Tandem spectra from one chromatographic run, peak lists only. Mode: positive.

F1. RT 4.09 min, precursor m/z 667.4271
peak 667.4270 1000
peak 665.3666 162
peak 665.2454 103
peak 608.8828 66
peak 590.2087 69
peak 508.2982 66
peak 472.1182 87
peak 401.1995 71
peak 364.0902 71
peak 359.1408 69
peak 358.1614 82
peak 299.1304 71
peak 270.0731 64
peak 251.0756 73
peak 250.1257 114
peak 244.1371 64
peak 234.0625 87
peak 171.0376 64
peak 167.0573 66
peak 143.1092 126
peak 125.0985 64
peak 81.0678 71

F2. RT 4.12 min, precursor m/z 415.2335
peak 415.2336 1000
peak 413.2259 95
peak 397.2148 130
peak 397.0960 64
peak 379.2433 87
peak 371.2553 87
peak 333.2033 66
peak 305.1460 70
peak 263.1295 55
peak 246.1543 78
peak 233.0708 62
peak 228.1247 64
peak 227.1289 113
peak 218.1185 57
peak 217.0207 55
peak 184.0938 53
peak 181.0505 72
peak 171.1018 172
peak 125.0950 295
peak 119.0885 93
peak 107.0840 83
peak 97.1038 113

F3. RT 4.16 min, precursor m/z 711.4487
peak 711.4550 1000
peak 709.3750 207
peak 709.2518 73
peak 708.3724 87
peak 471.1848 177
peak 442.1331 90
peak 425.6847 95
peak 379.7376 84
peak 365.1387 78
peak 335.2165 76
peak 307.1937 73
peak 285.1097 76
peak 253.1046 73
peak 249.1123 129
peak 246.1457 90
peak 236.0699 73
peak 205.1599 90
peak 184.0720 70
peak 126.0930 81
peak 123.0765 70
peak 118.0935 73
peak 112.0849 123

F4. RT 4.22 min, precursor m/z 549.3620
peak 549.3590 1000
peak 547.3320 61
peak 547.2905 84
peak 530.2892 17
peak 491.2653 16
peak 466.2919 13
peak 437.2517 15
peak 394.1906 14
peak 377.2289 20
peak 323.1911 15
peak 305.1687 15
peak 267.0872 22
peak 239.1696 18
peak 236.1134 16
peak 235.1702 13
peak 221.1106 13
peak 207.0690 24
peak 197.1085 13
peak 193.0887 15
peak 168.1080 13
peak 165.0826 14
peak 125.0906 18

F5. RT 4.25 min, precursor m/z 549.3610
peak 549.3596 1000
peak 547.3667 61
peak 547.3185 79
peak 547.2549 22
peak 546.3547 14
peak 533.2977 25
peak 532.3173 16
peak 517.8198 17
peak 501.2336 15
peak 451.7694 15
peak 435.2245 15
peak 391.2206 17
peak 363.1468 14
peak 360.1367 14
peak 324.1277 17
peak 296.7093 14
peak 270.1021 14
peak 247.1385 19
peak 236.0719 19
peak 221.0739 14
peak 163.0779 19
peak 123.0808 18

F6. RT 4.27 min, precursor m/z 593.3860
peak 593.3857 1000
peak 591.4176 26
peak 591.3184 95
peak 590.3715 24
peak 590.2961 23
peak 571.6928 18
peak 517.3282 15
peak 457.5576 16
peak 455.2794 15
peak 421.2552 25
peak 395.2039 19
peak 392.2148 18
peak 377.1883 14
peak 351.2145 19
peak 339.2057 25
peak 253.1616 20
peak 227.1299 19
peak 213.1539 14
peak 213.0636 17
peak 203.0636 14
peak 171.1015 19
peak 126.1039 14

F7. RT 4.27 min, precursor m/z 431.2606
peak 431.2587 1000
peak 429.2224 48
peak 393.1740 36
peak 370.1980 31
peak 346.6855 33
peak 319.1718 34
peak 317.1505 34
peak 307.1609 55
peak 255.1640 44
peak 246.0749 48
peak 245.1389 84
peak 227.9388 34
peak 225.1890 33
peak 223.1724 38
peak 223.0652 39
peak 217.1154 38
peak 205.1292 33
peak 177.1065 29
peak 162.0017 30
peak 157.0209 31
peak 154.9275 30
peak 153.1332 29

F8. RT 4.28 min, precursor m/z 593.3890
peak 593.3864 1000
peak 591.3589 57
peak 591.3082 99
peak 590.4002 42
peak 590.3053 30
peak 510.2775 34
peak 439.2798 30
peak 435.2336 36
peak 355.1975 33
peak 325.2012 37
peak 293.1692 30
peak 292.1082 30
peak 270.1034 32
peak 235.1318 42
peak 229.0745 41
peak 217.1089 35
peak 202.9903 30
peak 191.1036 44
peak 173.0731 31
peak 171.1020 33
peak 121.0634 50
peak 111.0819 38

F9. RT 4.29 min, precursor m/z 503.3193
peak 503.3177 1000
peak 501.2852 48
peak 501.2516 44
peak 500.3138 29
peak 483.3137 23
peak 483.2582 26
peak 481.1734 22
peak 467.3278 24
peak 467.2792 22
peak 449.2297 23
peak 361.1342 22
peak 293.1432 22
peak 241.1391 28
peak 227.1252 32
peak 214.8404 23
peak 155.1016 25
peak 153.0917 21
peak 145.0994 26
peak 143.0997 22
peak 125.0981 26
peak 123.0841 21
peak 93.0710 22

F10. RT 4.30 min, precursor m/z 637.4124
peak 637.4156 1000
peak 635.3742 246
peak 634.8928 33
peak 634.3642 98
peak 624.2482 35
peak 520.2607 39
peak 513.2998 36
peak 460.5592 47
peak 419.0925 37
peak 403.1451 36
peak 368.1884 34
peak 366.1671 31
peak 365.1456 32
peak 350.2055 43
peak 349.1770 39
peak 345.1160 33
peak 306.1599 31
peak 269.1873 33
peak 233.1160 33
peak 194.1317 34
peak 151.0781 36
peak 113.0983 33

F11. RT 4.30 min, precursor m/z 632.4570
peak 632.4617 1000
peak 630.3546 331
peak 630.3159 298
peak 629.3912 281
peak 629.3355 562
peak 629.2867 298
peak 613.2854 405
peak 597.5943 281
peak 527.1499 264
peak 469.1797 264
peak 442.2649 248
peak 407.1991 298
peak 385.1631 331
peak 375.2206 264
peak 365.1916 289
peak 277.0336 306
peak 245.0653 273
peak 233.1717 397
peak 212.0796 248
peak 207.1936 298
peak 184.0701 438
peak 159.0852 273

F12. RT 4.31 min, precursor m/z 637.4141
peak 637.4154 1000
peak 635.4344 50
peak 635.3864 158
peak 635.3287 149
peak 635.2798 66
peak 634.3973 32
peak 634.3422 56
peak 587.3622 32
peak 573.2964 32
peak 551.2295 32
peak 433.2675 45
peak 419.2010 33
peak 353.2123 49
peak 335.2195 45
peak 284.0706 31
peak 248.1003 55
peak 216.0605 29
peak 210.0427 33
peak 207.9907 31
peak 195.0814 29
peak 177.0903 32
peak 121.0205 32

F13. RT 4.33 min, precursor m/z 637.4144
peak 637.4182 1000
peak 635.3782 471
peak 634.3553 185
peak 519.2877 81
peak 479.2725 99
peak 443.2144 89
peak 429.7089 89
peak 419.2353 167
peak 409.2257 117
peak 353.2173 81
peak 349.1999 117
peak 337.2031 91
peak 325.1641 135
peak 323.2057 91
peak 311.1496 83
peak 309.1333 172
peak 212.0628 99
peak 187.1082 78
peak 169.0955 81
peak 163.1202 78
peak 124.0916 107
peak 124.0788 89

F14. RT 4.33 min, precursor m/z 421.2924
peak 421.2952 1000
peak 419.2672 478
peak 419.2027 123
peak 419.1732 129
peak 415.1630 59
peak 405.2918 76
peak 403.2850 87
peak 399.1519 70
peak 395.0442 63
peak 361.2333 93
peak 324.1472 57
peak 309.1118 78
peak 303.1938 72
peak 299.1251 59
peak 277.0790 70
peak 275.1671 66
peak 257.2080 59
peak 245.1401 95
peak 149.1342 70
peak 141.0904 76
peak 123.0410 70
peak 105.0316 93

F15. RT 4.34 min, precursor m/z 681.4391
peak 681.4387 1000
peak 679.3952 73
peak 679.3467 70
peak 678.3765 58
peak 665.3817 34
peak 501.2134 33
peak 499.1891 41
peak 405.2289 62
peak 395.0195 40
peak 381.1565 39
peak 365.1885 37
peak 353.2220 42
peak 349.1739 50
peak 347.1841 48
peak 307.1197 35
peak 303.2004 32
peak 229.0798 33
peak 222.1376 32
peak 219.0699 42
peak 195.1221 39
peak 157.1020 34
peak 135.1148 41

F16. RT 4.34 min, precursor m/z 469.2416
peak 469.2409 1000
peak 467.2455 194
peak 369.2760 72
peak 356.2212 85
peak 291.0946 90
peak 285.0215 72
peak 281.1323 75
peak 280.1257 82
peak 279.1440 72
peak 267.1180 72
peak 212.1312 87
peak 211.0931 105
peak 205.0807 90
peak 191.1089 105
peak 181.1202 97
peak 177.0887 80
peak 161.0989 105
peak 155.0782 97
peak 153.1254 102
peak 127.1176 97
peak 113.0776 82
peak 99.0786 85

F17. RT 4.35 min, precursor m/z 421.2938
peak 421.2891 1000
peak 419.2774 417
peak 419.2381 420
peak 415.1489 85
peak 403.2822 156
peak 383.2499 65
peak 285.1141 63
peak 272.1112 68
peak 271.1654 65
peak 243.0965 65
peak 237.1342 80
peak 229.0828 65
peak 221.1154 95
peak 219.1413 103
peak 219.0459 65
peak 185.0774 93
peak 170.0557 70
peak 164.0784 80
peak 158.1079 63
peak 152.1443 68
peak 125.0480 70
peak 99.0308 83

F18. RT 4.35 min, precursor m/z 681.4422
peak 681.4381 1000
peak 679.3757 169
peak 678.3962 90
peak 668.3923 77
peak 662.3892 90
peak 520.1407 83
peak 472.1877 68
peak 421.1635 79
peak 377.2118 86
peak 330.2448 68
peak 311.1041 65
peak 287.1225 72
peak 277.1499 79
peak 207.0948 68
peak 201.1634 72
peak 193.0730 68
peak 184.1089 68
peak 151.0743 97
peak 133.1011 77
peak 127.0832 95
peak 123.0439 79
peak 86.0902 74

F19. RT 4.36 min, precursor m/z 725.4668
peak 725.4640 1000
peak 723.4152 99
peak 722.3739 62
peak 715.9080 84
peak 677.1468 49
peak 621.3568 46
peak 599.3140 91
peak 593.2042 55
peak 518.3309 75
peak 442.0745 51
peak 439.2556 49
peak 418.2280 68
peak 405.2235 46
peak 309.0968 48
peak 295.1336 46
peak 283.0753 44
peak 259.0460 59
peak 241.0515 49
peak 218.0950 59
peak 184.0768 44
peak 180.0753 46
peak 109.1018 51

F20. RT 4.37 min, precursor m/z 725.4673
peak 725.4623 1000
peak 723.4244 114
peak 723.3643 44
peak 574.2328 46
peak 559.1704 44
peak 544.1655 44
peak 530.7366 44
peak 524.4116 62
peak 521.3395 44
peak 513.2220 43
peak 507.3266 44
peak 477.7467 62
peak 407.2303 47
peak 399.1612 46
peak 365.0963 47
peak 341.1243 58
peak 340.0127 44
peak 206.1354 52
peak 184.0749 62
peak 117.0807 44
peak 115.0840 44
peak 89.0510 46

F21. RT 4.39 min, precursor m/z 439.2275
peak 439.2292 1000
peak 437.2502 144
peak 437.2145 178
peak 421.2006 124
peak 393.2299 161
peak 349.1977 104
peak 329.0003 121
peak 323.1932 124
peak 312.1308 225
peak 259.0406 107
peak 251.1293 114
peak 229.1378 94
peak 227.0508 101
peak 225.0748 97
peak 216.1283 101
peak 209.1168 141
peak 204.1140 134
peak 161.0576 104
peak 151.1183 117
peak 143.1083 107
peak 124.0377 138
peak 96.0965 114

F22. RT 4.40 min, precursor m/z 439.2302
peak 439.2322 1000
peak 437.2842 153
peak 437.2354 64
peak 437.1865 52
peak 423.1218 79
peak 405.2999 65
peak 396.3012 38
peak 312.1564 44
peak 294.1118 48
peak 264.1628 45
peak 257.0689 41
peak 249.1443 45
peak 245.1613 59
peak 242.0573 41
peak 229.1441 38
peak 228.1323 41
peak 220.1178 40
peak 162.0549 42
peak 159.0732 38
peak 154.9435 47
peak 139.1029 48
peak 99.0444 78

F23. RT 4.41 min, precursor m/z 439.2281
peak 439.2290 1000
peak 437.2643 119
peak 437.2197 33
peak 436.2864 78
peak 423.2434 35
peak 408.8049 34
peak 353.2111 30
peak 350.2374 34
peak 333.1736 36
peak 312.1172 45
peak 294.1206 97
peak 269.1651 31
peak 267.1251 32
peak 231.0729 31
peak 217.1604 30
peak 199.1480 33
peak 167.1032 43
peak 163.1123 30
peak 158.1053 39
peak 153.0922 34
peak 139.1110 42
peak 133.1015 31

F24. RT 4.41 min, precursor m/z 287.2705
peak 279.0886 79
peak 274.1339 70
peak 270.2458 217
peak 268.1187 120
peak 256.0377 158
peak 231.1304 79
peak 227.2188 155
peak 227.1423 73
peak 226.2175 1000
peak 223.1672 67
peak 204.1485 70
peak 190.0905 70
peak 170.9868 70
peak 153.0169 67
peak 147.0264 67
peak 141.0945 85
peak 137.0935 67
peak 125.0564 76
peak 101.0232 67
peak 97.0251 65
peak 85.0655 79
peak 81.0655 109

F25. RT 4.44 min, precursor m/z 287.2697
peak 287.2698 699
peak 278.1035 38
peak 270.2343 77
peak 269.1836 80
peak 258.0657 46
peak 245.0741 79
peak 241.0830 41
peak 229.1210 44
peak 227.2190 154
peak 226.2137 1000
peak 211.1315 54
peak 209.1279 38
peak 184.1271 80
peak 177.0219 41
peak 172.1134 39
peak 153.1236 62
peak 147.1112 41
peak 132.0848 69
peak 121.0398 47
peak 115.0545 36
peak 83.0495 39
peak 75.0419 39

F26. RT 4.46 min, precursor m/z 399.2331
peak 399.2372 1000
peak 397.2472 163
peak 379.0000 116
peak 353.8322 119
peak 313.1204 116
peak 309.1268 116
peak 303.1232 122
peak 276.0796 99
peak 227.1282 109
peak 224.0587 99
peak 211.1304 146
peak 209.1147 279
peak 193.1189 184
peak 191.1029 201
peak 155.1060 102
peak 150.1304 126
peak 149.0947 136
peak 147.0826 95
peak 134.0896 133
peak 111.0428 95
peak 99.0436 95
peak 85.0640 136

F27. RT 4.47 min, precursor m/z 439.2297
peak 439.2292 1000
peak 437.2479 106
peak 437.1851 33
peak 423.1260 37
peak 421.3104 44
peak 421.2385 61
peak 419.2380 40
peak 329.1290 44
peak 319.1848 33
peak 312.1322 67
peak 294.1165 74
peak 291.1255 35
peak 253.1064 33
peak 199.1480 37
peak 183.1538 32
peak 163.0147 33
peak 156.0100 38
peak 153.0882 38
peak 139.1111 44
peak 123.1197 32
peak 123.0415 37
peak 111.0253 32

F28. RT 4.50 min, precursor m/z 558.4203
peak 558.4218 844
peak 556.3552 134
peak 543.2819 169
peak 542.3953 213
peak 541.3951 532
peak 403.2453 121
peak 369.1910 182
peak 349.2044 127
peak 291.2196 143
peak 279.1959 137
peak 249.1384 124
peak 233.1751 226
peak 233.1507 150
peak 221.1456 134
peak 189.1053 131
peak 187.1113 166
peak 183.0848 121
peak 176.1348 207
peak 175.1333 357
peak 125.0954 131
peak 118.0946 185
peak 117.0886 1000

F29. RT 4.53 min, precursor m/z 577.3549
peak 577.3527 1000
peak 575.4047 61
peak 575.3422 214
peak 574.3079 119
peak 557.3162 71
peak 522.3239 61
peak 517.3217 91
peak 506.3437 100
peak 505.3285 229
peak 489.2303 56
peak 485.1969 73
peak 477.2514 63
peak 461.2543 81
peak 429.6656 58
peak 417.2139 105
peak 408.2398 56
peak 379.2098 73
peak 293.2146 58
peak 259.1389 53
peak 193.1180 53
peak 189.1297 59
peak 158.0990 79

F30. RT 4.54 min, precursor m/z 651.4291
peak 651.4300 1000
peak 649.3949 67
peak 649.3483 78
peak 648.4618 36
peak 648.4081 25
peak 605.3431 29
peak 593.3489 26
peak 589.4093 29
peak 565.2474 25
peak 389.2150 30
peak 360.1138 25
peak 355.2273 30
peak 349.1984 30
peak 333.1711 38
peak 267.1551 39
peak 252.1262 31
peak 251.1550 26
peak 203.1444 38
peak 202.9715 24
peak 169.0995 27
peak 167.0751 32
peak 145.1015 35

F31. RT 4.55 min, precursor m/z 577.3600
peak 577.3555 1000
peak 575.3854 104
peak 575.3145 166
peak 561.3323 48
peak 558.3605 49
peak 506.3410 58
peak 505.3351 344
peak 505.2928 66
peak 488.3261 54
peak 465.2888 48
peak 465.2502 44
peak 463.2653 47
peak 435.2341 43
peak 417.2208 61
peak 387.2093 45
peak 377.2373 52
peak 349.1986 52
peak 277.1744 44
peak 197.1087 43
peak 147.1191 52
peak 123.0722 48
peak 99.0425 48

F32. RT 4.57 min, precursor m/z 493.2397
peak 493.2425 1000
peak 491.3039 157
peak 491.2583 118
peak 490.3044 58
peak 490.2515 54
peak 457.5415 33
peak 416.1471 31
peak 414.6899 34
peak 413.0480 25
peak 335.2128 29
peak 333.1758 50
peak 320.0424 27
peak 305.1339 30
peak 250.1810 25
peak 249.1145 28
peak 245.1386 29
peak 223.1173 29
peak 193.1128 49
peak 165.0929 36
peak 163.1134 37
peak 144.1124 25
peak 121.0991 31

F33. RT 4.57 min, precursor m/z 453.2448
peak 453.2492 1000
peak 451.2945 243
peak 451.2650 281
peak 451.2365 198
peak 451.1787 85
peak 434.3278 71
peak 421.2378 79
peak 353.2444 77
peak 283.1221 82
peak 269.2235 93
peak 257.1917 116
peak 230.1048 77
peak 200.1288 85
peak 189.1309 79
peak 181.1217 87
peak 163.1097 71
peak 161.0952 71
peak 145.1015 119
peak 136.0336 101
peak 129.0519 85
peak 125.0913 82
peak 117.9965 77

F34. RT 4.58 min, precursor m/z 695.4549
peak 695.4549 1000
peak 693.4644 31
peak 693.4103 38
peak 692.5051 32
peak 692.3956 53
peak 678.2465 32
peak 640.2723 30
peak 635.9505 43
peak 617.2965 30
peak 609.3403 33
peak 531.7246 35
peak 427.2106 32
peak 404.6935 33
peak 387.7151 29
peak 356.6972 36
peak 347.1927 39
peak 309.1378 35
peak 220.1438 34
peak 184.0741 56
peak 155.1070 28
peak 133.0255 29
peak 127.1105 29

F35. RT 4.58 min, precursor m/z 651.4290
peak 651.4270 1000
peak 649.3542 230
peak 648.4023 60
peak 648.3279 41
peak 613.3763 39
peak 609.3779 41
peak 570.3353 39
peak 409.2198 59
peak 409.1932 74
peak 407.1785 62
peak 396.1236 39
peak 395.6976 45
peak 389.1982 59
peak 340.7021 46
peak 319.1796 45
peak 297.1651 39
peak 251.1451 40
peak 236.1125 42
peak 235.1708 41
peak 217.1010 39
peak 197.1250 47
peak 139.0736 41

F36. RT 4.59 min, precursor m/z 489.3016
peak 489.3031 1000
peak 487.2593 87
peak 487.2240 51
peak 486.2859 44
peak 469.2988 42
peak 377.2382 74
peak 326.2345 44
peak 305.1225 49
peak 285.1129 42
peak 283.1542 54
peak 282.0965 42
peak 268.1790 44
peak 265.1612 44
peak 249.1178 44
peak 227.1291 96
peak 221.1384 49
peak 151.0392 42
peak 143.0706 64
peak 128.1097 43
peak 125.0914 54
peak 125.0600 44
peak 120.0950 56

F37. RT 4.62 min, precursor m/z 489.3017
peak 489.3042 1000
peak 487.2706 56
peak 487.2316 30
peak 474.5746 27
peak 469.2930 30
peak 451.3298 19
peak 431.2144 19
peak 427.2927 19
peak 364.2282 27
peak 320.1397 19
peak 310.2701 27
peak 263.1201 24
peak 252.1355 22
peak 223.1529 19
peak 219.0356 21
peak 196.0904 20
peak 162.0873 20
peak 161.0939 30
peak 159.1156 19
peak 153.1015 21
peak 144.0875 24
peak 83.0455 21

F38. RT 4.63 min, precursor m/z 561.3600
peak 561.3593 1000
peak 559.3897 27
peak 559.3474 70
peak 559.3006 38
peak 559.2693 38
peak 541.3003 37
peak 495.9383 24
peak 481.2573 25
peak 463.1711 27
peak 456.5367 25
peak 407.2332 24
peak 399.1959 24
peak 341.2542 26
peak 335.2264 31
peak 305.0822 23
peak 294.1824 33
peak 275.1724 23
peak 267.1605 26
peak 249.1513 26
peak 209.1141 22
peak 167.0836 23
peak 151.0367 22

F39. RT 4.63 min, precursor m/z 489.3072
peak 489.3019 1000
peak 487.3084 37
peak 487.2657 51
peak 435.2972 41
peak 423.2862 39
peak 393.6889 37
peak 363.6792 58
peak 338.2033 50
peak 283.1609 39
peak 260.1527 78
peak 246.1471 36
peak 245.0910 41
peak 235.1411 49
peak 199.1250 36
peak 193.0893 39
peak 191.0896 42
peak 177.0499 46
peak 165.0699 54
peak 145.1018 54
peak 137.0219 42
peak 123.0818 42
peak 101.0587 49

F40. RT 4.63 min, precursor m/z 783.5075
peak 783.5068 1000
peak 781.4008 71
peak 780.5529 63
peak 780.3943 147
peak 663.3807 69
peak 654.5620 63
peak 639.6943 74
peak 568.8336 121
peak 507.5863 80
peak 505.3298 71
peak 482.1485 100
peak 475.1899 78
peak 473.2623 89
peak 471.2364 91
peak 377.2070 80
peak 317.1404 63
peak 259.1496 69
peak 184.0668 104
peak 161.0754 65
peak 159.1181 74
peak 123.0390 69
peak 121.0582 67

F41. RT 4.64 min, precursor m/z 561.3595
peak 561.3587 1000
peak 559.3115 86
peak 559.2457 29
peak 558.3115 26
peak 481.3127 24
peak 445.2361 36
peak 443.2428 31
peak 435.2399 23
peak 410.0905 23
peak 381.2215 23
peak 380.2648 23
peak 369.2339 25
peak 341.1772 27
peak 335.2152 27
peak 335.1955 33
peak 305.1681 23
peak 251.1209 28
peak 247.0786 26
peak 245.1387 27
peak 181.0772 25
peak 125.0945 50
peak 109.0639 27

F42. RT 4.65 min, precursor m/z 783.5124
peak 783.5089 1000
peak 781.4429 74
peak 780.4703 81
peak 780.4292 114
peak 780.3134 72
peak 627.2677 63
peak 624.4451 70
peak 553.3354 72
peak 551.3476 111
peak 523.3300 70
peak 478.7183 77
peak 408.9869 65
peak 393.2006 67
peak 392.7302 63
peak 373.3565 70
peak 370.2605 63
peak 346.1685 84
peak 295.1647 79
peak 270.0155 88
peak 224.1241 97
peak 178.0904 95
peak 81.0670 67

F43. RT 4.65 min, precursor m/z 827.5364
peak 827.5392 1000
peak 825.4767 187
peak 825.4268 150
peak 823.5087 86
peak 760.3322 86
peak 623.3083 89
peak 545.6894 92
peak 500.2179 89
peak 409.1706 141
peak 407.2944 101
peak 403.2367 132
peak 381.2246 132
peak 381.1639 107
peak 361.0673 92
peak 354.1904 95
peak 335.2171 132
peak 318.1892 117
peak 247.1250 92
peak 184.0715 101
peak 183.0301 86
peak 120.0818 98
peak 99.0475 114

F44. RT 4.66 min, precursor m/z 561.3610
peak 561.3582 1000
peak 559.3049 100
peak 559.2476 24
peak 558.3241 22
peak 545.2488 26
peak 541.2728 22
peak 527.3625 28
peak 520.8841 23
peak 517.2901 22
peak 501.2766 32
peak 363.2206 24
peak 338.1984 26
peak 335.2164 28
peak 335.1845 32
peak 275.0877 35
peak 267.1574 37
peak 263.1283 31
peak 249.1449 35
peak 189.1129 25
peak 155.0898 22
peak 123.0766 33
peak 89.0583 24

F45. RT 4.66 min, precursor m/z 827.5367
peak 827.5334 1000
peak 825.4483 109
peak 825.3736 92
peak 824.4710 118
peak 824.4222 112
peak 711.7438 101
peak 613.8287 112
peak 560.3477 86
peak 483.1179 89
peak 448.2043 86
peak 446.0934 118
peak 405.2571 92
peak 402.2345 89
peak 385.2432 124
peak 314.1353 103
peak 233.0734 92
peak 205.0491 112
peak 184.0696 147
peak 153.0589 92
peak 151.1107 95
peak 119.0762 86
peak 88.0467 83

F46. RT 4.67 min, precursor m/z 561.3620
peak 561.3611 1000
peak 559.3510 100
peak 559.3160 163
peak 559.2256 34
peak 522.3593 44
peak 515.2855 35
peak 503.2887 32
peak 489.6523 35
peak 443.2636 53
peak 428.2325 44
peak 365.1611 42
peak 363.2102 38
peak 362.2326 32
peak 335.1818 35
peak 299.7031 44
peak 297.0740 34
peak 265.1081 35
peak 245.1366 38
peak 218.1031 43
peak 191.1302 43
peak 175.1151 35
peak 165.1291 35

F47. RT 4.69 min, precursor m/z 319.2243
peak 319.2261 1000
peak 317.2065 137
peak 317.1801 77
peak 310.1521 45
peak 309.1671 33
peak 274.2159 33
peak 268.1432 33
peak 260.1530 40
peak 253.1907 32
peak 253.0972 46
peak 249.1242 53
peak 245.1490 33
peak 243.0603 40
peak 193.0244 50
peak 184.0768 39
peak 179.1116 37
peak 177.0906 32
peak 154.0471 40
peak 149.0996 41
peak 137.0893 33
peak 132.0977 37
peak 119.0821 36

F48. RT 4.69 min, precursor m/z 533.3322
peak 531.3517 397
peak 531.2914 1000
peak 531.2571 819
peak 531.2241 371
peak 517.3447 440
peak 515.3154 405
peak 383.2506 302
peak 373.2215 379
peak 345.2282 310
peak 317.1646 388
peak 311.1512 310
peak 309.1762 397
peak 263.1676 595
peak 259.1672 491
peak 251.1310 336
peak 227.1268 465
peak 210.1007 319
peak 184.0716 310
peak 171.1092 345
peak 133.1029 302
peak 133.0826 302
peak 89.0649 345

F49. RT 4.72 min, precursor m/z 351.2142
peak 351.2133 1000
peak 349.6622 85
peak 349.1917 604
peak 349.1529 124
peak 333.2860 95
peak 333.2044 137
peak 331.1721 85
peak 319.2732 91
peak 309.7083 91
peak 305.1360 85
peak 276.1396 85
peak 238.0488 98
peak 228.1052 95
peak 212.1174 121
peak 180.1134 82
peak 177.0856 91
peak 173.1456 85
peak 165.0917 101
peak 152.0757 85
peak 147.1176 98
peak 141.0982 121
peak 124.0934 108

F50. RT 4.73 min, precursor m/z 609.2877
peak 609.2909 1000
peak 607.3912 143
peak 607.3434 161
peak 607.2963 150
peak 606.4004 129
peak 606.3508 79
peak 593.3273 48
peak 590.2562 55
peak 502.2885 53
peak 498.7253 50
peak 482.2670 54
peak 479.2694 65
peak 438.1750 53
peak 435.1978 73
peak 434.1183 54
peak 421.1863 116
peak 367.2049 58
peak 365.1906 57
peak 278.1843 60
peak 249.1793 55
peak 249.1500 55
peak 209.0791 79

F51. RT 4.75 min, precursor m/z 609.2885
peak 609.2919 1000
peak 607.3849 87
peak 607.3340 135
peak 607.3074 148
peak 606.3998 135
peak 571.3366 100
peak 558.2624 92
peak 435.1975 100
peak 419.2511 95
peak 417.2575 116
peak 373.6598 92
peak 351.2505 79
peak 337.1620 119
peak 329.1123 84
peak 297.2045 111
peak 291.0750 82
peak 285.1828 108
peak 280.1390 79
peak 241.1542 92
peak 216.1011 90
peak 159.1308 79
peak 143.1040 103

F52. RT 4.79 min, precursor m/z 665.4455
peak 665.4440 1000
peak 663.3976 52
peak 663.3254 47
peak 662.3710 34
peak 662.2166 21
peak 645.4702 21
peak 644.3641 19
peak 627.3525 24
peak 613.2332 24
peak 475.2736 32
peak 447.2347 21
peak 391.1737 23
peak 353.2037 19
peak 347.1009 19
peak 323.2215 31
peak 323.1872 21
peak 319.2094 21
peak 267.0567 23
peak 190.0945 23
peak 178.1238 22
peak 171.0990 32
peak 95.0800 21

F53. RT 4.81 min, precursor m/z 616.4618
peak 616.4648 1000
peak 613.3374 257
peak 600.4298 280
peak 599.4370 556
peak 558.0175 382
peak 540.0070 704
peak 477.9908 366
peak 475.9964 213
peak 413.9835 204
peak 393.9658 282
peak 373.9632 213
peak 331.9524 407
peak 290.9240 296
peak 289.9444 282
peak 267.9422 250
peak 246.9208 280
peak 229.9224 259
peak 228.9099 352
peak 212.9121 273
peak 176.1390 227
peak 175.1301 440
peak 117.0909 273

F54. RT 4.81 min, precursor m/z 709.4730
peak 709.4727 1000
peak 707.4598 47
peak 707.4156 60
peak 707.3444 48
peak 706.3765 28
peak 705.5190 28
peak 445.2627 29
peak 442.2465 28
peak 402.8484 27
peak 399.2336 29
peak 395.2248 30
peak 365.1578 36
peak 363.1832 29
peak 274.1256 25
peak 262.1678 25
peak 245.1403 27
peak 235.1728 36
peak 223.1216 29
peak 210.0855 29
peak 175.0714 28
peak 157.1092 26
peak 95.0889 27

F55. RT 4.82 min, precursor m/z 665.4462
peak 665.4445 1000
peak 663.4407 22
peak 663.3729 42
peak 663.3370 48
peak 663.2791 13
peak 662.4680 12
peak 662.3950 16
peak 651.3279 11
peak 649.3860 15
peak 633.2948 10
peak 627.3713 9
peak 625.7991 9
peak 609.3226 10
peak 603.3441 10
peak 473.2071 11
peak 437.2118 15
peak 420.1733 9
peak 363.1484 9
peak 280.1133 11
peak 227.1239 12
peak 191.1397 9
peak 143.0940 14

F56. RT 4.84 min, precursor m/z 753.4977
peak 753.4972 1000
peak 751.4337 74
peak 751.3907 31
peak 738.4579 33
peak 732.3762 33
peak 577.3119 32
peak 466.1520 35
peak 371.1822 38
peak 367.2014 30
peak 319.1947 35
peak 304.2056 42
peak 303.1190 43
peak 281.2394 33
peak 268.1356 46
peak 227.0749 30
peak 219.0919 68
peak 217.1033 37
peak 211.0732 31
peak 189.1191 57
peak 177.0461 35
peak 121.0616 31
peak 119.0844 30

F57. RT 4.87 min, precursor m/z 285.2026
peak 285.2019 1000
peak 283.1638 61
peak 238.1658 46
peak 236.1645 56
peak 231.8115 51
peak 229.1552 48
peak 212.1156 48
peak 212.0939 59
peak 195.0406 51
peak 191.1189 59
peak 175.0607 66
peak 156.0603 74
peak 151.1117 125
peak 143.0674 61
peak 138.1366 51
peak 125.0937 56
peak 119.0852 48
peak 110.0674 53
peak 107.0837 53
peak 100.0859 61
peak 95.0870 64
peak 83.0824 48

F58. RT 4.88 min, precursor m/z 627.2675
peak 627.2667 832
peak 625.3199 349
peak 625.0384 251
peak 624.4386 141
peak 624.3641 139
peak 624.3132 146
peak 624.0341 1000
peak 623.0279 132
peak 622.0270 110
peak 561.0422 149
peak 560.0107 117
peak 469.2446 139
peak 457.9908 117
peak 453.1809 256
peak 439.1637 288
peak 331.9624 112
peak 292.9287 139
peak 245.0713 159
peak 227.1254 237
peak 227.0584 310
peak 213.1160 107
peak 209.0477 224

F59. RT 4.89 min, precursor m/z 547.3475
peak 547.3500 1000
peak 545.3435 429
peak 545.2694 150
peak 544.3346 115
peak 529.3397 197
peak 435.2283 91
peak 433.2755 77
peak 387.2368 226
peak 369.2310 113
peak 351.2443 84
peak 349.2052 108
peak 321.2056 133
peak 275.1248 93
peak 261.1481 115
peak 249.1438 102
peak 227.1326 89
peak 213.9190 80
peak 191.1078 82
peak 182.0794 75
peak 173.0919 75
peak 171.1004 155
peak 169.0563 75

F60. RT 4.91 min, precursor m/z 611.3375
peak 609.3704 675
peak 609.3354 780
peak 609.2576 359
peak 608.4147 281
peak 568.3313 281
peak 471.1783 342
peak 451.2287 272
peak 438.2147 351
peak 437.2422 272
peak 424.2048 333
peak 423.2021 1000
peak 366.2051 272
peak 365.1772 298
peak 342.2132 289
peak 307.1982 359
peak 297.9820 289
peak 235.1559 307
peak 217.0858 281
peak 211.0859 403
peak 165.0891 508
peak 141.0936 272
peak 105.0701 281

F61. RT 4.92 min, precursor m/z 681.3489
peak 681.3479 1000
peak 679.4324 386
peak 679.3967 411
peak 679.3303 293
peak 678.3950 88
peak 678.3212 93
peak 677.4037 95
peak 650.2831 90
peak 523.7566 85
peak 494.2432 160
peak 493.2478 153
peak 475.3307 110
peak 394.1721 93
peak 363.2120 93
peak 329.6653 80
peak 305.1206 95
peak 301.0950 78
peak 223.1677 75
peak 192.1072 78
peak 184.0764 93
peak 149.0574 98
peak 141.0575 88

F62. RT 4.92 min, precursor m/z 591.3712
peak 591.3671 1000
peak 589.3994 80
peak 589.3299 304
peak 588.3529 108
peak 588.3104 76
peak 571.3047 226
peak 553.2969 108
peak 535.2908 85
peak 475.2523 72
peak 429.2562 150
peak 423.2304 76
peak 411.2464 93
peak 401.2152 156
peak 387.2498 82
peak 383.2009 207
peak 295.1736 89
peak 245.1370 102
peak 228.1435 76
peak 227.1225 167
peak 171.1038 194
peak 170.0614 97
peak 163.1553 70

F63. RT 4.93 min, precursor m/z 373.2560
peak 373.2554 1000
peak 371.7110 25
peak 371.2784 31
peak 371.2492 45
peak 371.2021 25
peak 350.1983 20
peak 346.6650 19
peak 345.2119 20
peak 331.1684 21
peak 320.0051 21
peak 318.1429 21
peak 317.0051 19
peak 308.9929 21
peak 291.1677 18
peak 186.9809 23
peak 179.1444 19
peak 150.1366 18
peak 139.1111 21
peak 121.9944 21
peak 114.9723 23
peak 108.0900 23
peak 85.0653 20
